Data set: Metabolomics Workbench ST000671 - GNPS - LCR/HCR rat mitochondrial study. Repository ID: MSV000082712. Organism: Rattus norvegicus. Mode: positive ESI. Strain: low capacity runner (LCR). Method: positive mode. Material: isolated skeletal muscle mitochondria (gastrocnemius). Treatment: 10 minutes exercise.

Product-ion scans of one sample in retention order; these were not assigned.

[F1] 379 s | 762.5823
strong (>30%): 762.5787
medium (5-30%): 184.0728 185.0767 186.0777
weak (<5%): 124.9999 187.0798 376.2663 386.2775 387.2761 621.4786 719.4600

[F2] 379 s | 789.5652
strong (>30%): 648.5114 649.5187
medium (5-30%): 184.0727 185.0749 604.5400
weak (<5%): 186.0776 603.5318 647.4911 649.5703 772.5641

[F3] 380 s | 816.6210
strong (>30%): 758.5669 808.5833
medium (5-30%): 184.0730 631.5649 675.5363
weak (<5%): 807.5630 809.5842

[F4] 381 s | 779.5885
strong (>30%): 638.5206
medium (5-30%): 184.0736 580.5476 607.5637 624.5047 637.5208 758.5826
weak (<5%): 568.3581 579.5094 599.4934 605.5632 606.5480 623.5028

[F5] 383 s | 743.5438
strong (>30%): 602.5232 743.5438
medium (5-30%): 601.5239
weak (<5%): 628.5345

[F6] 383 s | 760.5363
strong (>30%): 184.0738
medium (5-30%): 185.0764 186.0782 385.2738
weak (<5%): 125.0006 376.2631

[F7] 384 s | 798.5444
strong (>30%): 184.0738 385.2720
medium (5-30%): 185.0765 186.0778 219.1732 414.2826 657.5108 739.4404 784.5896 785.5647 790.5782 791.5732
weak (<5%): 753.4767

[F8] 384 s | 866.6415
strong (>30%): 808.5836
medium (5-30%): 184.0730 626.5150 681.5829 725.5524 767.5646
weak (<5%): 625.5316 626.5364 679.5426 681.5615 767.5359 783.5583 783.6020

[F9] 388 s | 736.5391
strong (>30%): 184.0739 736.5322
medium (5-30%): 86.0960 185.0754 186.0780 359.2577 361.2650 364.2664 373.2728 387.2921 579.5377 595.5164
weak (<5%): 124.9982 149.1356 350.2454 387.2769

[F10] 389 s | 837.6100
strong (>30%): 652.5399 837.6074
medium (5-30%): 184.0724 651.5340 750.5382
weak (<5%): 185.0758 186.0767 385.2726 386.2720 749.5268 781.5601

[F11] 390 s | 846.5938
strong (>30%): 786.4741 846.5980
medium (5-30%): 184.0736
weak (<5%): 367.1936 743.4009 743.4413 759.5787 787.4734 843.8958

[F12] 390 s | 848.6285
strong (>30%): 749.5355 790.5760
medium (5-30%): 184.0723 385.2866 386.2750 748.5259 786.4623 788.4839 789.4637
weak (<5%): 185.0757 364.2655 385.2719 509.2972 608.4955 788.4427
